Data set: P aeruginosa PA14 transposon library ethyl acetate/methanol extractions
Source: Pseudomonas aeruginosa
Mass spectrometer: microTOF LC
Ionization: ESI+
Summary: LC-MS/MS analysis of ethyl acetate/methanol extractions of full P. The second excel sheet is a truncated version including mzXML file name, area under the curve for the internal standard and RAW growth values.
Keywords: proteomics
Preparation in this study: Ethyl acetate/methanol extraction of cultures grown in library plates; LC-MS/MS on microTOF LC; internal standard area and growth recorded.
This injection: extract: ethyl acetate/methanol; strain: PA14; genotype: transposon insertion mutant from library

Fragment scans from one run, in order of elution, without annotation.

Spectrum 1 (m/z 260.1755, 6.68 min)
picco 175.065: 100; picco 147.068: 31; picco 188.069: 29; picco 176.059: 15; picco 146.066: 11; picco 159.068: 11; picco 187.086: 11; picco 118.066: 10; picco 172.077: 9; picco 189.079: 8; picco 104.049: 7; picco 186.067: 7; picco 258.163: 7; picco 130.061: 6

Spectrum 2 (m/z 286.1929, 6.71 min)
picco 175.062: 100; picco 186.058: 100; picco 188.072: 30; picco 147.069: 20; picco 200.063: 17; picco 146.063: 17; picco 198.093: 16; picco 201.077: 14; picco 176.066: 13; picco 187.064: 12; picco 159.071: 8; picco 217.111: 7; picco 216.098: 7; picco 284.304: 7

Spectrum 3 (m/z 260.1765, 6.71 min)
picco 175.066: 100; picco 189.081: 21; picco 188.068: 18; picco 172.073: 17; picco 258.176: 17; picco 147.071: 16; picco 186.055: 16; picco 176.070: 16; picco 162.056: 13; picco 146.065: 12; picco 159.047: 11

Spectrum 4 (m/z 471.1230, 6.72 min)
picco 172.117: 100; picco 368.357: 30; picco 312.290: 21; picco 116.052: 18; picco 468.458: 16; picco 311.293: 15; picco 286.048: 15; picco 107.094: 14; picco 173.115: 12; picco 287.181: 12; picco 469.327: 9; picco 305.212: 9; picco 283.273: 8; picco 339.168: 8

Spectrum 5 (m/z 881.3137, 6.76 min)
picco 471.106: 100; picco 473.106: 50; picco 172.116: 46; picco 472.105: 33; picco 474.099: 18; picco 286.039: 11; picco 286.188: 8; picco 550.901: 7; picco 116.050: 6; picco 173.124: 6; picco 190.070: 6; picco 128.141: 5; picco 475.093: 5; picco 117.057: 5

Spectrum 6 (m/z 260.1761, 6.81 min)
picco 175.061: 100; picco 146.058: 65; picco 188.071: 53; picco 186.056: 29; picco 147.065: 23; picco 189.078: 23; picco 159.063: 22; picco 133.050: 19; picco 105.045: 16; picco 176.067: 16; picco 202.091: 13; picco 162.064: 12; picco 258.157: 11; picco 200.071: 10

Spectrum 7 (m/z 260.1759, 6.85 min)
picco 175.063: 100; picco 188.072: 30; picco 147.067: 22; picco 176.067: 21; picco 130.067: 16; picco 200.111: 15; picco 146.062: 15; picco 172.081: 9; picco 186.056: 9; picco 159.068: 8; picco 93.056: 8; picco 258.142: 8; picco 148.075: 7; picco 161.052: 7

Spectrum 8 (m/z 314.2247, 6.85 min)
picco 175.056: 100; picco 146.062: 52; picco 199.057: 47; picco 260.064: 47; picco 312.206: 32; picco 172.081: 28; picco 261.059: 28; picco 156.084: 23; picco 144.085: 23; picco 189.069: 23; picco 201.080: 22; picco 214.083: 22; picco 119.072: 21; picco 132.045: 21

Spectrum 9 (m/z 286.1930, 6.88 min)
picco 186.056: 100; picco 175.064: 90; picco 188.073: 47; picco 201.077: 14; picco 187.054: 13; picco 174.061: 11; picco 200.069: 10; picco 202.085: 10; picco 147.071: 9; picco 176.076: 9; picco 162.061: 8; picco 146.065: 7; picco 77.045: 6; picco 98.982: 5

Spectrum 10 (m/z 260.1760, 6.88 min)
picco 175.065: 100; picco 188.071: 33; picco 147.071: 29; picco 146.067: 25; picco 186.060: 18; picco 176.070: 11; picco 170.056: 9; picco 258.163: 8; picco 159.133: 7; picco 174.052: 7; picco 206.107: 6; picco 212.107: 6; picco 218.118: 6

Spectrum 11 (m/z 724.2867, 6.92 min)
picco 683.233: 100; picco 685.230: 37; picco 684.236: 30; picco 667.201: 23; picco 359.044: 10; picco 686.229: 8; picco 669.208: 8; picco 415.110: 7; picco 627.178: 5; picco 333.038: 5; picco 687.237: 5; picco 685.424: 5; picco 611.140: 5; picco 668.198: 4

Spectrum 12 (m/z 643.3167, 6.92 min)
picco 272.206: 100; picco 303.178: 85; picco 228.046: 79; picco 296.139: 74; picco 309.111: 74; picco 160.075: 72; picco 283.280: 69; picco 288.208: 69; picco 217.102: 64; picco 245.181: 59; picco 289.199: 59; picco 641.425: 59; picco 258.163: 54; picco 306.160: 54

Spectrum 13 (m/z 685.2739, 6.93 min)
picco 643.293: 100; picco 644.302: 29; picco 645.306: 10; picco 683.247: 8

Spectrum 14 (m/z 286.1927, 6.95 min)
picco 186.055: 100; picco 175.065: 62; picco 146.059: 31; picco 147.069: 26; picco 201.080: 24; picco 176.071: 21; picco 200.085: 20; picco 202.089: 19; picco 188.067: 18; picco 159.065: 12; picco 172.077: 10; picco 158.065: 9; picco 162.057: 8; picco 174.056: 8

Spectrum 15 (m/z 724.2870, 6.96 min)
picco 683.231: 100; picco 685.234: 40; picco 684.236: 34; picco 359.052: 15; picco 722.349: 15; picco 667.197: 14; picco 399.087: 12; picco 669.195: 10; picco 333.052: 9; picco 335.029: 7; picco 415.108: 7; picco 721.349: 7; picco 686.244: 6; picco 668.189: 6

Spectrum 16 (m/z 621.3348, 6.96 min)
picco 509.187: 100; picco 279.117: 67; picco 223.053: 46; picco 453.123: 34; picco 271.208: 30; picco 215.145: 29; picco 321.027: 17; picco 335.172: 16; picco 224.056: 12; picco 225.068: 12; picco 510.195: 11; picco 159.081: 11; picco 241.061: 11; picco 280.118: 11

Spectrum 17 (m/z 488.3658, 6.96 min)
picco 362.215: 100; picco 402.238: 56; picco 135.102: 27; picco 361.208: 24; picco 249.069: 23; picco 185.095: 22; picco 260.164: 22; picco 364.221: 22; picco 363.224: 21; picco 173.087: 20; picco 284.165: 19; picco 236.076: 18; picco 186.098: 17; picco 198.088: 17

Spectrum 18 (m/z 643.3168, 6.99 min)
picco 283.260: 100; picco 469.371: 48; picco 260.169: 37; picco 292.182: 36; picco 303.168: 36; picco 286.156: 35; picco 288.208: 32; picco 253.190: 30; picco 299.020: 30; picco 299.131: 27; picco 375.179: 27; picco 639.958: 27; picco 510.198: 26; picco 251.105: 24

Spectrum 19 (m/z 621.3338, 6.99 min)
picco 279.116: 100; picco 223.053: 76; picco 509.185: 56; picco 271.206: 44; picco 453.131: 34; picco 510.180: 28; picco 280.118: 26; picco 175.019: 16; picco 397.053: 14; picco 297.133: 14; picco 335.178: 13; picco 286.182: 11; picco 133.102: 9; picco 226.068: 9

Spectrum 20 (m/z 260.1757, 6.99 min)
picco 175.065: 100; picco 176.068: 48; picco 146.064: 39; picco 188.077: 24; picco 186.061: 23; picco 172.082: 17; picco 160.043: 14; picco 149.039: 11; picco 245.112: 10; picco 104.049: 10; picco 132.045: 9; picco 159.064: 9; picco 147.074: 9; picco 131.051: 8

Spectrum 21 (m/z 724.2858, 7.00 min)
picco 683.236: 100; picco 685.231: 30; picco 684.240: 26; picco 667.195: 17; picco 686.235: 11; picco 669.205: 8; picco 415.105: 6; picco 359.049: 6; picco 417.112: 5; picco 627.180: 5; picco 333.031: 5; picco 433.115: 5; picco 279.116: 4

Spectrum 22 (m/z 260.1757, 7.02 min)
picco 175.064: 100; picco 188.074: 28; picco 147.068: 26; picco 186.061: 17; picco 146.058: 12; picco 176.070: 11; picco 148.075: 8; picco 214.126: 7; picco 189.079: 6; picco 118.066: 6; picco 174.978: 6; picco 202.091: 6; picco 145.051: 6; picco 258.163: 6

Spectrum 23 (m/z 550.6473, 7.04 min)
picco 298.349: 100; picco 286.188: 46; picco 500.056: 35; picco 273.195: 23; picco 299.373: 23; picco 314.197: 23; picco 204.044: 21; picco 387.396: 21; picco 435.204: 18; picco 272.164: 17; picco 229.145: 17; picco 284.079: 17; picco 377.190: 17; picco 422.231: 17

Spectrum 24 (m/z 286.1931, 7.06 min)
picco 186.056: 100; picco 175.062: 56; picco 188.069: 22; picco 146.060: 18; picco 147.066: 9; picco 189.078: 8; picco 198.094: 7; picco 200.074: 7; picco 174.057: 7; picco 176.069: 6; picco 202.090: 6; picco 130.066: 5; picco 243.030: 4; picco 228.103: 4

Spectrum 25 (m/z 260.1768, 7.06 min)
picco 175.065: 100; picco 147.067: 29; picco 146.059: 23; picco 188.076: 20; picco 159.066: 19; picco 258.148: 14; picco 186.064: 14; picco 189.078: 12; picco 156.052: 9; picco 187.059: 9; picco 201.086: 8; picco 119.079: 8; picco 161.044: 8; picco 202.085: 8

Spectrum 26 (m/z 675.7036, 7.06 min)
picco 338.342: 100; picco 321.311: 46; picco 303.302: 42; picco 339.351: 32; picco 226.211: 12; picco 97.101: 11; picco 191.179: 8; picco 149.135: 8; picco 128.105: 8; picco 254.250: 8; picco 240.234: 7; picco 282.282: 7; picco 170.155: 7; picco 304.306: 7

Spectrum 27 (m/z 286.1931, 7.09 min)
picco 186.057: 100; picco 175.064: 69; picco 188.069: 43; picco 146.062: 23; picco 187.061: 15; picco 174.054: 15; picco 200.071: 12; picco 202.091: 10; picco 198.097: 8; picco 216.107: 7; picco 284.332: 6; picco 147.070: 5; picco 207.215: 5; picco 159.063: 5

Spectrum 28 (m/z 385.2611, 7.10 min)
picco 273.122: 100; picco 160.996: 29; picco 275.113: 10; picco 102.014: 8; picco 274.119: 6

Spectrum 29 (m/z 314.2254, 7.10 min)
picco 186.056: 100; picco 175.066: 93; picco 176.075: 93; picco 147.068: 86; picco 312.326: 74; picco 170.097: 56; picco 188.066: 51; picco 241.116: 49; picco 312.194: 47; picco 161.052: 44; picco 187.059: 40; picco 146.061: 38; picco 173.086: 38; picco 230.152: 35

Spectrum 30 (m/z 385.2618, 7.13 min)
picco 273.123: 100; picco 160.997: 50; picco 274.125: 18; picco 102.014: 14; picco 275.119: 11; picco 162.992: 6; picco 231.101: 5

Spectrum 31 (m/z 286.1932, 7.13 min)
picco 186.056: 100; picco 175.062: 83; picco 188.071: 21; picco 201.078: 11; picco 146.063: 9; picco 187.056: 8; picco 189.075: 7; picco 159.072: 7; picco 176.066: 7; picco 198.088: 7; picco 147.069: 7; picco 158.057: 7; picco 173.084: 7; picco 202.094: 6

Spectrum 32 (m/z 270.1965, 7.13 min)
picco 184.082: 100; picco 172.075: 73; picco 136.075: 29; picco 175.060: 23; picco 170.063: 23; picco 186.087: 21; picco 160.075: 20; picco 188.064: 19; picco 268.183: 17; picco 159.077: 15; picco 214.107: 14; picco 200.103: 13; picco 185.033: 10

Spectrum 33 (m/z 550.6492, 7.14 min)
picco 298.353: 100; picco 286.178: 76; picco 329.080: 45; picco 213.129: 44; picco 275.232: 38; picco 396.278: 38; picco 287.192: 33; picco 229.155: 32; picco 509.364: 32; picco 316.994: 30; picco 244.175: 29; picco 263.113: 29; picco 298.701: 29; picco 487.367: 29

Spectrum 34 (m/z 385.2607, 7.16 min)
picco 273.123: 100; picco 160.997: 66; picco 102.013: 36; picco 385.255: 27; picco 274.123: 24; picco 126.039: 8; picco 161.994: 8; picco 383.281: 6; picco 231.108: 6; picco 162.992: 5; picco 382.278: 4

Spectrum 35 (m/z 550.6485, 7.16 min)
picco 298.357: 100; picco 529.571: 46; picco 547.316: 45; picco 347.258: 40; picco 332.152: 39; picco 509.393: 37; picco 272.133: 36; picco 286.189: 33; picco 299.363: 33; picco 229.116: 31

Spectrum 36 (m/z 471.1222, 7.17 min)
picco 469.389: 100; picco 172.118: 34; picco 368.351: 17; picco 328.315: 14; picco 210.024: 10; picco 116.055: 9; picco 327.971: 8; picco 173.121: 8; picco 174.112: 7; picco 469.540: 6; picco 288.047: 6; picco 167.176: 6; picco 311.301: 6; picco 329.289: 6

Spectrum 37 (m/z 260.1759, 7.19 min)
picco 175.064: 100; picco 188.072: 22; picco 146.063: 20; picco 147.070: 18; picco 176.066: 9; picco 158.058: 7; picco 148.076: 6; picco 174.053: 5; picco 186.060: 5; picco 258.154: 5

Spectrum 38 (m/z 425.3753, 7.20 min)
picco 423.331: 100; picco 285.177: 22; picco 278.702: 18; picco 55.920: 16; picco 197.076: 16; picco 422.350: 13; picco 407.334: 12

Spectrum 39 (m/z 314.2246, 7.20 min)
picco 175.065: 100; picco 188.068: 41; picco 312.194: 37; picco 186.071: 31; picco 200.073: 30; picco 184.074: 28; picco 214.080: 28; picco 146.064: 27; picco 189.075: 25; picco 147.080: 21; picco 176.071: 21; picco 216.099: 18; picco 162.049: 18; picco 286.178: 17

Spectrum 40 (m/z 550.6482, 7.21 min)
picco 298.344: 100; picco 147.116: 48; picco 507.310: 37; picco 130.170: 35; picco 203.035: 34; picco 381.299: 33; picco 162.057: 30; picco 270.307: 30; picco 525.312: 29; picco 547.385: 29; picco 188.012: 24; picco 299.347: 23; picco 326.369: 23; picco 260.165: 21

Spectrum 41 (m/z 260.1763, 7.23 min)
picco 175.064: 100; picco 147.068: 38; picco 146.063: 22; picco 188.070: 16; picco 258.147: 15; picco 176.066: 12; picco 202.089: 11; picco 186.055: 9; picco 187.055: 9; picco 158.077: 7; picco 119.066: 6; picco 144.050: 6; picco 159.068: 5; picco 174.056: 5

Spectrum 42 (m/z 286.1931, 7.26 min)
picco 186.055: 100; picco 175.065: 75; picco 202.091: 18; picco 187.060: 17; picco 188.075: 17; picco 146.061: 16; picco 174.061: 8; picco 200.074: 8; picco 201.078: 8; picco 172.077: 7; picco 176.068: 7; picco 284.337: 6; picco 198.088: 5; picco 189.073: 4

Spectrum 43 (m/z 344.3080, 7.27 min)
picco 240.230: 100; picco 342.249: 75; picco 329.281: 59; picco 230.155: 49; picco 175.067: 48; picco 315.261: 42; picco 129.988: 41; picco 214.164: 41; picco 176.060: 38; picco 314.280: 38; picco 328.264: 38; picco 239.161: 37; picco 290.322: 36; picco 317.176: 34

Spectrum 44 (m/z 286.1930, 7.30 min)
picco 175.065: 100; picco 186.058: 100; picco 147.071: 21; picco 146.062: 20; picco 188.070: 18; picco 159.069: 15; picco 187.056: 13; picco 201.077: 12; picco 177.076: 12; picco 130.063: 10; picco 176.066: 9; picco 200.072: 9; picco 203.094: 8; picco 228.105: 8

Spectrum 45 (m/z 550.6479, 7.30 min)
picco 298.346: 100; picco 548.408: 88; picco 143.017: 81; picco 288.206: 79; picco 144.047: 74; picco 266.985: 60; picco 301.241: 57; picco 233.158: 55; picco 282.289: 55; picco 299.341: 50; picco 547.498: 45; picco 487.425: 41; picco 547.394: 38; picco 324.312: 36

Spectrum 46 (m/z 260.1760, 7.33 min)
picco 175.066: 100; picco 147.067: 22; picco 146.062: 17; picco 176.073: 13; picco 188.073: 11; picco 190.083: 9; picco 187.065: 8; picco 258.154: 7; picco 159.065: 7; picco 155.059: 6; picco 177.076: 5; picco 172.074: 5; picco 186.066: 5; picco 240.040: 4

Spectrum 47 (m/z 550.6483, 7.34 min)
picco 298.348: 100; picco 497.287: 53; picco 281.058: 49; picco 547.359: 45; picco 506.378: 43; picco 229.117: 27; picco 548.608: 23

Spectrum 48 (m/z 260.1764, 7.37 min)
picco 175.064: 100; picco 146.058: 55; picco 188.069: 41; picco 147.067: 40; picco 186.057: 38; picco 176.062: 33; picco 258.147: 26; picco 118.060: 21; picco 186.129: 20; picco 162.057: 19; picco 187.034: 19; picco 130.068: 18; picco 189.065: 18; picco 237.086: 15

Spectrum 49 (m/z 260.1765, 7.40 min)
picco 175.062: 100; picco 147.069: 54; picco 188.073: 33; picco 186.062: 24; picco 170.057: 21; picco 116.053: 18; picco 258.157: 14; picco 160.075: 12; picco 212.061: 11

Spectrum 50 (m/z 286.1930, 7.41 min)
picco 175.062: 100; picco 186.057: 86; picco 147.062: 22; picco 188.071: 20; picco 187.067: 19; picco 200.072: 19; picco 201.084: 17; picco 162.057: 11; picco 132.046: 11; picco 202.091: 11; picco 146.055: 10; picco 203.090: 9; picco 176.068: 9; picco 212.117: 8

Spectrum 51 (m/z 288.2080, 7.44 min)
picco 286.184: 100; picco 186.055: 82; picco 175.066: 80; picco 201.080: 29; picco 189.081: 23; picco 200.071: 18; picco 176.065: 16; picco 202.087: 16; picco 184.073: 13; picco 146.058: 11; picco 147.069: 11; picco 133.051: 11; picco 198.098: 11; picco 256.120: 10

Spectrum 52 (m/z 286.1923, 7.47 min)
picco 186.055: 100; picco 175.062: 70; picco 146.063: 43; picco 176.068: 34; picco 147.066: 27; picco 200.067: 24; picco 214.087: 23; picco 188.073: 20; picco 174.058: 16; picco 228.095: 16; picco 148.114: 15; picco 158.058: 13; picco 215.098: 13; picco 189.105: 12

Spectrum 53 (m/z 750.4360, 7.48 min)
picco 709.379: 100; picco 711.384: 71; picco 710.389: 37; picco 712.393: 25; picco 693.356: 16; picco 694.353: 10; picco 636.577: 7; picco 487.180: 6; picco 351.045: 6; picco 695.326: 6; picco 696.355: 6; picco 161.133: 6; picco 331.153: 6; picco 431.132: 6

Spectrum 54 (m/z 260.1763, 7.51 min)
picco 175.064: 100; picco 146.061: 40; picco 186.053: 30; picco 189.076: 21; picco 258.146: 21; picco 188.076: 20; picco 119.073: 17; picco 240.296: 16; picco 147.074: 16; picco 212.070: 15; picco 159.073: 13

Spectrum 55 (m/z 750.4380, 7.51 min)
picco 709.388: 100; picco 711.379: 45; picco 710.386: 41; picco 712.384: 18; picco 693.348: 9; picco 694.347: 7; picco 695.362: 6; picco 251.095: 5; picco 260.165: 5; picco 447.146: 4

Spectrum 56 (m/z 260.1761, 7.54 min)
picco 175.063: 100; picco 147.067: 20; picco 162.056: 16; picco 160.071: 14; picco 189.067: 12; picco 176.064: 12; picco 202.088: 12; picco 146.066: 11; picco 258.154: 11; picco 188.072: 10; picco 172.074: 9; picco 133.051: 9; picco 175.164: 9; picco 203.098: 7

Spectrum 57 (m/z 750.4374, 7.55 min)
picco 709.381: 100; picco 711.384: 60; picco 710.383: 42; picco 712.386: 11; picco 694.355: 8; picco 653.323: 7; picco 395.924: 5; picco 695.341: 4; picco 159.133: 4

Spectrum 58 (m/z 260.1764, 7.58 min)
picco 175.065: 100; picco 147.076: 29; picco 188.064: 27; picco 200.073: 19; picco 176.066: 18; picco 199.094: 13; picco 133.051: 12; picco 146.060: 12; picco 186.059: 12; picco 184.082: 11; picco 174.818: 10; picco 201.087: 9; picco 158.057: 9; picco 130.075: 8

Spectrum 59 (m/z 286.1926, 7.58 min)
picco 175.063: 100; picco 186.054: 49; picco 188.072: 19; picco 184.085: 11; picco 128.048: 7; picco 201.087: 7; picco 230.121: 7; picco 171.063: 6; picco 214.089: 6; picco 239.832: 5; picco 174.078: 5; picco 202.091: 5; picco 173.129: 5; picco 244.125: 5

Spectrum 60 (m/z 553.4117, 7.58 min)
picco 313.184: 100; picco 550.631: 61; picco 551.632: 45; picco 299.351: 12; picco 314.180: 11; picco 260.175: 11; picco 257.038: 10; picco 298.343: 9; picco 316.189: 9; picco 263.208: 9; picco 211.133: 9; picco 551.329: 8; picco 315.177: 7; picco 265.216: 6

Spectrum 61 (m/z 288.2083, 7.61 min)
picco 175.065: 100; picco 286.181: 77; picco 186.057: 65; picco 187.055: 26; picco 188.067: 23; picco 174.057: 20; picco 147.069: 19; picco 202.083: 16; picco 201.076: 13; picco 119.073: 8; picco 132.045: 8; picco 159.069: 7; picco 285.326: 7; picco 200.074: 7

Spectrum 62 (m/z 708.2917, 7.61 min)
picco 667.237: 100; picco 668.236: 47; picco 669.235: 32; picco 651.201: 14; picco 667.733: 10; picco 670.235: 8; picco 668.749: 8; picco 653.215: 7; picco 415.116: 7; picco 383.094: 6; picco 315.058: 6; picco 652.213: 6; picco 461.078: 5; picco 401.072: 5

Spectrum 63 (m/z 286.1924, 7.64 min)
picco 175.064: 100; picco 186.055: 77; picco 187.060: 29; picco 188.076: 22; picco 176.070: 14; picco 189.082: 12; picco 198.092: 10; picco 190.088: 9; picco 202.081: 9; picco 147.073: 9; picco 201.070: 8; picco 146.066: 8; picco 216.108: 8; picco 172.092: 7

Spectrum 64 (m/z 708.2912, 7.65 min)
picco 667.244: 100; picco 669.238: 37; picco 668.246: 24; picco 670.230: 17; picco 383.090: 17; picco 651.206: 13; picco 399.112: 11; picco 385.093: 9; picco 299.027: 9; picco 653.187: 8; picco 433.117: 7; picco 463.067: 6; picco 415.115: 6; picco 417.131: 6

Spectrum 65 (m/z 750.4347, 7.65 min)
picco 709.379: 100; picco 710.382: 43; picco 711.379: 31; picco 712.374: 9; picco 667.260: 8; picco 693.355: 8; picco 269.091: 6; picco 265.185: 5; picco 319.029: 5; picco 410.229: 5; picco 446.391: 5; picco 351.069: 5; picco 241.107: 5; picco 631.392: 5

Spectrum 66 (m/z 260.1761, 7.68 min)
picco 175.064: 100; picco 147.069: 17; picco 188.070: 16; picco 176.068: 13; picco 179.117: 11; picco 146.058: 10; picco 202.100: 10; picco 187.060: 8; picco 130.068: 7; picco 186.086: 7; picco 162.049: 7; picco 133.051: 6; picco 158.057: 6; picco 177.076: 6

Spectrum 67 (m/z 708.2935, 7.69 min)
picco 667.236: 100; picco 668.254: 25; picco 669.232: 23; picco 652.205: 17; picco 333.053: 15; picco 651.208: 14; picco 189.175: 12; picco 323.186: 11; picco 334.077: 11; picco 653.378: 9; picco 317.036: 9; picco 399.100: 9; picco 433.123: 8; picco 435.110: 8

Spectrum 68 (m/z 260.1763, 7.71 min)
picco 175.065: 100; picco 147.066: 24; picco 176.070: 19; picco 186.061: 15; picco 188.069: 14; picco 258.153: 13; picco 162.057: 13; picco 189.079: 11; picco 159.072: 9; picco 246.130: 8; picco 146.058: 8; picco 148.068: 7; picco 174.077: 5

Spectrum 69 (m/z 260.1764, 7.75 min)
picco 175.063: 100; picco 146.059: 45; picco 147.069: 22; picco 188.081: 21; picco 115.059: 17; picco 176.068: 13; picco 258.155: 11; picco 186.093: 8

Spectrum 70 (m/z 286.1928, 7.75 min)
picco 186.057: 100; picco 159.074: 22; picco 188.076: 21; picco 202.087: 18; picco 176.070: 17; picco 200.073: 16; picco 284.344: 16; picco 175.063: 15; picco 146.050: 14; picco 162.048: 13; picco 242.117: 12; picco 187.063: 11; picco 268.172: 11; picco 189.087: 10

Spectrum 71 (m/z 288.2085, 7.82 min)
picco 286.182: 100; picco 175.063: 66; picco 186.057: 41; picco 176.065: 20; picco 202.084: 17; picco 188.076: 15; picco 159.068: 14; picco 189.075: 12; picco 214.116: 10; picco 198.088: 10; picco 162.048: 8; picco 194.098: 8; picco 172.081: 6; picco 184.081: 6

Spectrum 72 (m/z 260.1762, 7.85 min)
picco 175.065: 100; picco 186.061: 57; picco 188.072: 48; picco 258.177: 46; picco 190.088: 42; picco 176.067: 38; picco 146.065: 37; picco 200.075: 35; picco 159.068: 31; picco 189.070: 30; picco 232.106: 30; picco 162.064: 28; picco 147.072: 27; picco 160.075: 23

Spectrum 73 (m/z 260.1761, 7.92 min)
picco 175.063: 100; picco 147.066: 19; picco 188.076: 15; picco 159.068: 13; picco 170.080: 12; picco 174.052: 12; picco 144.077: 12; picco 133.057: 11; picco 199.094: 11; picco 187.059: 10; picco 201.086: 10; picco 232.116: 9; picco 202.081: 9; picco 186.065: 8

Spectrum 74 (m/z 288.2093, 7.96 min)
picco 186.059: 100; picco 286.179: 77; picco 175.063: 59; picco 201.077: 34; picco 147.076: 34; picco 187.053: 33; picco 174.065: 26; picco 188.069: 26; picco 273.985: 24; picco 146.054: 18; picco 241.234: 17; picco 189.078: 14; picco 202.081: 13; picco 207.977: 13

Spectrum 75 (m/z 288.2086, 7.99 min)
picco 286.182: 100; picco 175.064: 84; picco 186.056: 82; picco 147.070: 41; picco 188.076: 34; picco 200.066: 23; picco 146.065: 22; picco 176.068: 19; picco 184.081: 13; picco 202.087: 13; picco 160.074: 13; picco 189.078: 12; picco 159.072: 11; picco 216.107: 11

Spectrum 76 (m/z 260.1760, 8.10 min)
picco 175.061: 100; picco 147.072: 14; picco 179.116: 10; picco 132.052: 10; picco 146.057: 10; picco 149.077: 10; picco 189.087: 9; picco 117.071: 8; picco 176.067: 7; picco 258.137: 7; picco 188.089: 7; picco 186.053: 6

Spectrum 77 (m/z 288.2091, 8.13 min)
picco 175.067: 100; picco 186.055: 86; picco 286.183: 49; picco 159.068: 27; picco 146.057: 21; picco 188.073: 20; picco 147.076: 15; picco 187.067: 14; picco 143.076: 12; picco 174.060: 12; picco 176.067: 11; picco 240.225: 11; picco 200.079: 11; picco 116.052: 10

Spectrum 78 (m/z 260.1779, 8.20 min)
picco 175.064: 100; picco 186.059: 42; picco 188.075: 29; picco 258.152: 17; picco 147.067: 12; picco 189.077: 12; picco 174.059: 10; picco 172.072: 8; picco 176.062: 8; picco 167.076: 8

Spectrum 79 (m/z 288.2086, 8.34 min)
picco 286.183: 100; picco 186.057: 58; picco 175.064: 50; picco 188.067: 26; picco 147.070: 24; picco 176.063: 16; picco 172.072: 16; picco 118.065: 14; picco 132.088: 14; picco 202.084: 14; picco 187.061: 14; picco 174.059: 13; picco 158.064: 12; picco 199.066: 11

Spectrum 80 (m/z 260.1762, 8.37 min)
picco 175.060: 100; picco 188.071: 34; picco 186.046: 28; picco 173.077: 26; picco 160.065: 22; picco 176.066: 21; picco 147.072: 19; picco 202.080: 17; picco 258.151: 16; picco 137.071: 15; picco 172.080: 15; picco 185.084: 15; picco 133.057: 14

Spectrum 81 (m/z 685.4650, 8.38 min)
picco 588.406: 100; picco 681.778: 79; picco 440.160: 65; picco 347.195: 63; picco 349.002: 63; picco 130.161: 58; picco 617.523: 58; picco 448.288: 53; picco 496.271: 53; picco 279.092: 51; picco 551.286: 47; picco 618.497: 47; picco 306.158: 44

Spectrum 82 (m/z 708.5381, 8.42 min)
picco 495.265: 100; picco 607.383: 65; picco 551.325: 59; picco 439.203: 42; picco 496.264: 41; picco 608.380: 37; picco 663.456: 29; picco 440.206: 21; picco 552.321: 19; picco 664.459: 17; picco 672.159: 13; picco 307.110: 12; picco 327.068: 11; picco 383.139: 9

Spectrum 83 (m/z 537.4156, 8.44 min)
picco 460.749: 100; picco 369.209: 83; picco 193.130: 50

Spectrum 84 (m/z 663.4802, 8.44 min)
picco 495.262: 100; picco 439.201: 57; picco 383.140: 53; picco 551.324: 50; picco 496.265: 34; picco 607.383: 33; picco 552.328: 29; picco 440.198: 25; picco 327.080: 13; picco 384.155: 12; picco 608.389: 12; picco 497.244: 10; picco 553.333: 10; picco 526.929: 9

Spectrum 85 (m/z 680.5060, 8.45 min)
picco 495.264: 100; picco 551.322: 67; picco 607.385: 65; picco 439.202: 47; picco 383.145: 30; picco 496.264: 29; picco 552.329: 24; picco 608.391: 21; picco 664.453: 20; picco 663.450: 17; picco 440.198: 17; picco 609.387: 8; picco 553.326: 7; picco 665.454: 6

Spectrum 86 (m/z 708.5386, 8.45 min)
picco 551.326: 100; picco 607.396: 65; picco 495.262: 62; picco 439.194: 48; picco 663.452: 40; picco 608.389: 32; picco 383.134: 24; picco 496.260: 24; picco 552.331: 24; picco 609.384: 16; picco 664.445: 15; picco 440.206: 13; picco 372.178: 7; picco 527.089: 7

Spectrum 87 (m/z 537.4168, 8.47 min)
picco 369.206: 100; picco 370.177: 59; picco 155.058: 51; picco 534.522: 46; picco 144.023: 41; picco 290.810: 41; picco 286.198: 37; picco 333.114: 36

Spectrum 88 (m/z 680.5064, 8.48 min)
picco 495.262: 100; picco 607.393: 76; picco 551.330: 59; picco 439.203: 55; picco 608.396: 47; picco 496.268: 43; picco 663.455: 31; picco 383.141: 22; picco 552.331: 18; picco 440.203: 13; picco 553.340: 9; picco 609.395: 9; picco 384.153: 7; picco 307.108: 7

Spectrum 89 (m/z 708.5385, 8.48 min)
picco 495.269: 100; picco 607.390: 74; picco 551.325: 63; picco 663.449: 62; picco 439.202: 48; picco 608.388: 44; picco 552.327: 31; picco 496.265: 16; picco 440.203: 15; picco 307.116: 15; picco 609.383: 13; picco 664.460: 13; picco 365.093: 8; picco 376.359: 8

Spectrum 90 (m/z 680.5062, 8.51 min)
picco 551.325: 100; picco 495.261: 99; picco 607.391: 67; picco 439.203: 63; picco 663.452: 30; picco 496.264: 27; picco 552.331: 23; picco 608.391: 21; picco 383.135: 14; picco 440.207: 13; picco 664.457: 10; picco 497.274: 7; picco 553.339: 4; picco 609.397: 4

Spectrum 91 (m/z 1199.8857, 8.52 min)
picco 537.395: 100; picco 538.397: 29; picco 685.436: 18; picco 539.395: 8; picco 686.439: 7
